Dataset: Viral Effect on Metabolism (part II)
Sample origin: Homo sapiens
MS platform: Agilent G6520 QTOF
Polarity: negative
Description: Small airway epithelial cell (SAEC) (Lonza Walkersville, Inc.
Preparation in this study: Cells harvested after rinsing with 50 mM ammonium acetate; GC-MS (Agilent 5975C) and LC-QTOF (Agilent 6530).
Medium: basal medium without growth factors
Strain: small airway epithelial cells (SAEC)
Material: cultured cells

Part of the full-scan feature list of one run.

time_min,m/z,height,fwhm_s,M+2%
15.45,154.947,1.4e4,130,-
15.49,130.993,2.8e3,16,-
15.49,205.039,2.2e3,6,-
15.49,155.947,1.8e3,94,-
15.50,173.004,4.5e3,7,-
15.52,238.978,4.6e3,13,-
15.55,187.097,2.1e3,11,-
15.60,139.000,3.4e3,8,-
15.62,73.030,4.2e3,10,-
15.62,116.006,2.0e3,15,-
15.64,117.019,2.7e4,11,-
15.65,133.014,1.5e5,12,1
15.65,115.004,3.7e4,11,-
15.65,71.014,6.9e3,11,-
15.65,154.991,3.8e3,7,-
15.65,572.078,2.3e3,12,-
15.65,275.022,1.8e3,10,-
15.67,236.988,3.6e3,15,-
15.70,542.068,1.1e4,11,6
15.72,188.981,4.8e3,15,-
15.72,696.140,4.5e3,9,-
15.74,585.074,3.0e3,10,-
15.79,712.137,5.4e3,12,-
15.79,173.003,3.1e3,9,-
15.80,229.012,3.0e4,11,-
15.82,678.095,2.8e3,11,-
15.85,247.050,1.9e3,11,-
15.87,806.128,1.4e4,13,11
15.87,822.105,5.5e3,13,21
15.87,528.053,2.5e3,11,-
15.89,784.149,1.4e5,12,8
15.89,391.571,1.0e4,12,-
15.89,96.970,9.3e3,17,-
15.89,698.122,7.9e3,12,-
15.89,138.980,6.0e3,17,-
15.89,255.087,2.3e3,12,-
15.89,384.970,2.2e3,9,-
15.89,489.039,2.0e3,9,-
15.90,265.042,3.9e4,12,-
15.90,264.040,2.8e3,13,-
